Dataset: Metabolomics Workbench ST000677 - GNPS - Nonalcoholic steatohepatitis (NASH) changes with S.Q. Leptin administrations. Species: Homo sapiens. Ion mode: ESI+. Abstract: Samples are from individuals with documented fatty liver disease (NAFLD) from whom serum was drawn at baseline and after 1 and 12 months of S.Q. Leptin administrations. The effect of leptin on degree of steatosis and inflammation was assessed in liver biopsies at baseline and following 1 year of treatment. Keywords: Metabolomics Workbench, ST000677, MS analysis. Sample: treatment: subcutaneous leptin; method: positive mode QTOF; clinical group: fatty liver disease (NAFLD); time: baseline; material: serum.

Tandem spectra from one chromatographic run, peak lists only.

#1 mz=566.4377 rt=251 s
369.3514=999 531.4357=34 548.3737=115 566.4434=523.

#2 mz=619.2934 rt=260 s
117.0092=22 305.0977=9 321.2364=6 339.2537=30 361.1558=14 417.2206=8 507.1828=8 533.2142=11 559.3096=7 563.2084=9 563.2349=28 563.2553=6 589.2783=118 601.4079=13 602.4731=10 619.2916=999.

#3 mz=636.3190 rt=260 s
589.2814=93 619.2875=999 636.3208=155.

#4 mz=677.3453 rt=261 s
59.0625=68 579.5305=19 615.2227=22 616.1567=51 616.1885=16 617.1772=516 617.3560=35 617.3890=30 617.4249=33 617.4458=45 619.4069=62 677.3436=999.

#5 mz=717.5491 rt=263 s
184.0729=175 327.1373=6 327.2343=6 327.3441=7 392.2815=8 413.2557=5 463.3265=131 615.1868=6 616.1572=14 616.1823=22 619.4046=7 621.4301=12 659.3990=9 673.3878=8 673.4244=8 676.3034=15 676.3438=14 699.5238=10 699.5532=24 700.3701=10 700.4988=6 717.5513=999.

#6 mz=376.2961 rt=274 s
85.0985=23 256.9553=26 267.2694=27 315.9888=29 323.1809=7 335.1982=23 341.2395=15 341.3025=197 359.3061=113 359.3313=23 376.2944=999.

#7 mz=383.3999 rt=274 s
95.0846=36 301.1410=999 309.3156=60 323.2365=78 365.3345=47 383.4037=253.

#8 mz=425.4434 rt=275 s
88.0762=71 88.1131=999 324.2119=30 389.3708=77 393.3412=44 425.4424=487.

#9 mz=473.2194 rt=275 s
147.0200=157 147.1167=39 165.0303=69 210.9909=49 229.0018=70 305.0331=76 361.0954=179 417.1574=999 473.2193=477.

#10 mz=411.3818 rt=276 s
57.0715=23 67.0568=51 81.0717=25 88.1142=18 109.1016=504 127.1114=85 267.2699=38 393.3689=154 411.3804=999.

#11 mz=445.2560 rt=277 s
129.0578=41 164.9825=91 167.0713=106 174.1490=36 178.9971=91 180.9804=49 247.0628=78 296.9897=78 329.1645=33 427.2468=999 427.2801=56 427.3464=56 428.2514=57 428.3853=151 445.2577=183.

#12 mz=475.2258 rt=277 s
147.0205=64 335.1767=37 361.0934=36 362.0984=42 363.0982=72 417.1570=103 418.1596=295 419.1628=999 475.2266=710.

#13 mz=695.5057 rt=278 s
74.0980=10 512.4416=132 580.5353=149 636.4316=195 693.1838=6 695.5037=999.

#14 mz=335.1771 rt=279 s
57.0718=37 91.0563=33 149.0198=77 187.1033=19 197.1304=20 213.1603=46 215.1422=62 216.9529=31 217.0786=21 223.0526=16 223.1668=31 228.9034=80 243.1753=137 256.1839=45 256.9644=84 271.2049=392 274.9797=47 279.1112=108 279.1285=59 283.1407=71 316.8581=12 335.1759=999.

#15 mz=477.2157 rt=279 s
213.1634=30 215.1420=88 223.0500=106 243.1732=30 271.2047=140 279.1136=235 305.0316=122 335.1751=465 361.0944=300 417.1579=999 477.2209=68.

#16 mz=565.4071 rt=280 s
215.1436=39 223.0510=177 241.0639=32 271.2036=39 279.1135=104 335.1770=91 397.0621=52 413.3206=64 431.3235=31 453.1173=215 509.1791=999.

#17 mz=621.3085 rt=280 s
213.1624=13 215.1426=35 223.0506=92 241.0607=14 241.1943=14 243.1736=16 271.2048=83 279.1133=104 297.1239=17 335.1757=119 377.0890=13 397.0590=36 433.1519=48 453.1206=164 509.1820=418 565.2451=337 619.3276=14 621.3054=999.

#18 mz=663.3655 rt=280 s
59.0646=69 184.0846=88 279.1056=108 495.2696=108 509.1799=575 551.3246=114 565.2425=231 566.2574=367 603.3555=319 603.4397=438 605.3128=80 607.3928=240 621.3078=961 621.3419=121 622.3016=223 622.3301=578 627.4284=163 643.2977=999 646.4519=41.

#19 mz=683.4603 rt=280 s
510.1857=68 511.1861=125 566.2487=63 567.2473=145 621.3068=40 622.3085=187 623.3123=999 683.4590=124.

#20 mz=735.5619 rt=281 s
114.0902=24 115.0884=28 184.0714=207 479.3162=20 621.3080=97 622.3116=468 717.5551=53 735.5619=999.

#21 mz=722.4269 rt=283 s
102.1280=226 509.1821=77 565.2438=63 621.3070=999 722.4189=741.

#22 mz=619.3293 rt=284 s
509.1871=999.

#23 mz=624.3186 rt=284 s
223.0510=17 224.0527=14 225.0561=12 271.2048=10 272.2088=11 273.2139=8 279.1120=10 280.1169=17 281.1209=14 336.1802=19 337.1793=17 338.1873=10 435.1522=9 454.1270=13 455.1267=36 456.1308=33 510.1821=25 511.1883=122 512.1896=164 567.2470=53 568.2552=139 624.3168=999.

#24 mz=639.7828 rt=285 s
223.0510=98 224.0540=50 271.2046=47 272.2079=63 279.1133=77 280.1166=66 335.1758=68 336.1797=98 453.1220=90 454.1250=154 509.1829=220 510.1865=543 511.1882=67 565.2463=79 566.2486=446 567.2519=68 621.3085=47 622.3098=999 623.3164=431.

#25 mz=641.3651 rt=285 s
455.1257=34 456.1300=32 511.1886=119 512.1909=161 567.2487=68 568.2544=162 623.3127=87 624.3157=999.

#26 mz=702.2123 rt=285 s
207.0323=30 223.0630=112 266.9975=86 281.0508=145 297.0818=85 341.0161=248 355.0685=526 371.1008=511 429.0883=363 445.1174=415 503.1112=21 519.1360=31 643.2897=78 644.2878=162 667.1718=113 685.1891=25 702.2117=999.

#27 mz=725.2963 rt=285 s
624.3173=68 643.2890=999 684.2314=120 725.2872=552.

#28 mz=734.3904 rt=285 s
114.0918=51 509.1768=53 565.2402=33 621.3060=999 734.3896=895.

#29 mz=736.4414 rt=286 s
115.0836=15 116.1422=422 184.0716=24 547.4715=29 621.3011=108 622.3211=23 623.3025=94 623.3351=41 719.4761=27 736.4313=999.

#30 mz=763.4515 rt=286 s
143.1189=264 143.1536=999 184.0748=92 481.3434=93 509.1919=54 621.2996=141 643.2910=191 643.3306=46 703.2988=680 722.2451=32 746.4471=49.

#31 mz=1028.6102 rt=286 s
509.1844=39 565.2444=74 621.3078=999 638.3337=377 1028.5996=150.

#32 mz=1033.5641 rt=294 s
413.2639=439 643.2897=527 1033.5651=999.

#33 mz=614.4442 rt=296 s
104.1051=24 267.0019=26 281.0482=56 281.2464=18 282.0469=23 283.0494=46 297.0809=23 299.0817=26 317.2662=28 327.2711=16 335.1230=58 336.1219=17 355.0763=39 357.0711=41 555.3737=239 561.4932=23 579.4805=37 597.1235=22 597.1451=16 597.3763=24 597.5317=29 614.4493=999.

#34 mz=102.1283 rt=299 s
60.0470=999 60.0840=100 102.1270=354.

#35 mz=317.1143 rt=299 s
60.0505=14 98.9756=18 128.9550=73 256.9632=199 275.1449=10 300.2674=21 317.1149=999.

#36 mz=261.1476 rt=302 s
98.9768=999 99.9808=343 140.0022=290 158.9948=137 159.0054=137 159.0322=820 159.9997=274 160.0340=251 201.0255=205 201.0615=256.

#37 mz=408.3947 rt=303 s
113.1314=44 149.0230=999 167.0333=170 261.1451=40 279.1617=135 391.2841=621 408.3978=31.

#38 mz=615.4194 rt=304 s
59.0621=16 141.0178=17 281.0170=35 282.2605=12 413.2615=43 556.3785=150 571.2841=101 598.3815=52 615.4159=999.

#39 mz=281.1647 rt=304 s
121.0290=55 149.0222=631 150.0267=830 151.0278=999 205.0845=38 206.0885=82 207.0919=216 281.1683=265.

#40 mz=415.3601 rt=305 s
85.0677=178 95.0835=63 119.0847=313 151.0729=255 151.0826=199 163.0717=41 165.0939=69 172.0098=42 177.0930=164 191.1095=111 205.1201=123 219.1245=48 233.1565=49 303.1407=75 341.3066=702 359.3138=468 374.3398=186 397.1146=85 397.3678=598 398.3108=43 398.3682=427 415.3591=999.

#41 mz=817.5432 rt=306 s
163.1108=44 219.1733=110 364.1853=24 470.2248=48 526.2876=47 576.2712=109 632.3286=187 688.3911=573 744.4567=190 800.5142=79 817.5419=999.

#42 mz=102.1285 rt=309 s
60.0469=999 60.0835=153 102.1266=465.

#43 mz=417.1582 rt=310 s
147.1167=50 159.0737=15 162.9455=61 193.0513=15 213.1689=23 215.1471=31 222.0208=23 223.0526=39 228.9959=39 264.2682=38 279.1156=74 293.1788=27 335.1389=34 335.1777=126 348.2439=68 356.9583=15 357.2466=342 357.7544=15 361.0920=93 386.7740=52 399.3501=21 417.1573=999.

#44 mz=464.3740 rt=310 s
59.0639=21 74.0981=340 141.1685=24 165.0433=57 338.3479=68 339.3406=77 341.0246=37 343.0162=46 419.3181=41 431.0748=72 435.3356=62 447.1097=21 447.3238=42 447.3435=42 447.3552=47 464.3748=999.

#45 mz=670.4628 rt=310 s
119.0847=137 135.0808=37 239.2332=103 281.1469=62 367.2872=30 371.3643=41 385.2946=106 501.3362=84 501.3534=79 519.3651=428 533.4940=41 653.4518=999.

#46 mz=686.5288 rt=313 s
149.0227=335 167.0346=87 184.0715=273 205.0845=110 261.1504=41 279.1577=359 391.2828=999 408.3109=80 514.4603=152 638.4517=308 645.2904=41 675.5429=901 676.5359=39 676.5624=33 686.5265=430.

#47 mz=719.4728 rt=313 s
184.0722=427 219.1742=562 228.0392=22 301.1417=49 441.2993=107 496.2808=120 616.4025=445 616.4592=22 617.1818=96 622.4858=36 660.4361=64 675.5468=30 681.5389=45 682.5558=36 697.5228=58 702.4424=704 719.4828=999.

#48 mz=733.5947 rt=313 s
184.0726=236 675.5412=999 733.5874=269.

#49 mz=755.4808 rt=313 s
514.4587=63 572.4940=15 638.4532=166 697.5214=437 755.4817=999.

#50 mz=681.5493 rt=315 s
59.0635=16 279.1107=16 335.1755=12 453.1092=10 496.2842=9 498.4830=101 509.1801=66 565.2442=41 565.2667=12 621.3071=270 622.4753=204 622.5147=18 664.4436=14 664.4797=17 681.5491=999.

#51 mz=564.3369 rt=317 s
203.1464=13 217.1600=17 219.1734=324 260.1639=136 346.1735=276 413.3186=14 529.3951=20 547.3277=10 547.3894=14 547.4146=11 564.3434=999.

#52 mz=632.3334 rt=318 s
147.0838=54 163.1117=999 179.1062=192 265.9718=62 349.1981=48 357.0673=120 464.1318=55 469.3453=142 520.1998=91 572.1452=46 572.3848=57 573.3676=206 573.3866=145 576.2830=138 597.4158=234 597.4933=82 613.5543=63 614.1622=99 615.3649=47 615.4220=95 615.5014=47 632.3288=938.

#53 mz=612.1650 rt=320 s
207.0298=107 223.0624=244 266.9965=48 281.0496=816 297.0820=515 299.0605=94 355.0681=776 371.1014=79 373.0832=54 595.1323=234 612.1606=999.

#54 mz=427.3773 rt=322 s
105.0287=44 121.0986=35 139.1090=212 139.1177=75 149.0189=117 179.0101=43 185.1154=999 203.1265=197 247.0679=33 297.2404=128 315.2523=330 392.3741=63 410.3679=65 410.3994=108 427.3717=651.

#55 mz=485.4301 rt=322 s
59.0642=218 59.8928=15 256.2613=94 301.1437=45 450.4488=42 468.4434=49 485.4338=999.

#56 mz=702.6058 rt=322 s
124.9997=47 184.0728=999 185.0756=432 684.5486=133 700.3203=87.

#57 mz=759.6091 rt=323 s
184.0724=244 701.5563=999.

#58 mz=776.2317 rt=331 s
207.0324=12 223.0629=52 266.9984=42 281.0502=141 297.0817=58 341.0177=117 355.0698=322 371.1003=385 389.1118=27 415.0358=24 429.0878=198 445.1195=221 503.1066=142 519.1379=51 741.1915=171 776.2299=999.

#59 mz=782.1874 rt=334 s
125.0012=18 184.0721=529 185.0752=81 186.0778=31 375.0962=16 652.4531=20 711.5568=18 723.5419=23 747.1827=26 782.1897=999.

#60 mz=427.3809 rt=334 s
57.0730=43 111.1164=22 121.0998=34 137.1262=24 139.1093=129 149.0998=45 185.1160=720 203.1128=22 203.1263=22 203.1326=33 269.2150=34 297.2390=151 315.2436=85 315.2576=118 324.3256=38 344.9810=29 409.3687=42 410.3739=32 410.3975=68 427.3749=999.

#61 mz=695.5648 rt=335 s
482.4889=6 488.4690=6 506.4832=6 512.4973=76 580.5360=147 636.4889=186 677.5178=6 693.1432=6 695.5588=999.

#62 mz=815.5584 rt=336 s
184.0714=73 219.1739=88 233.1906=21 545.3525=7 599.4756=6 599.5052=8 626.5081=12 626.5403=14 632.4878=7 711.5119=11 727.5663=14 728.5667=43 756.4660=14 756.5389=19 757.5529=143 757.6062=6 785.5137=10 795.5327=13 798.5132=7 798.5850=6 804.5664=12 815.5608=999.

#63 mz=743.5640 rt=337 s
184.0725=56 185.0748=9 559.4916=6 560.4968=103 684.4850=155 741.1946=8 743.5553=999.
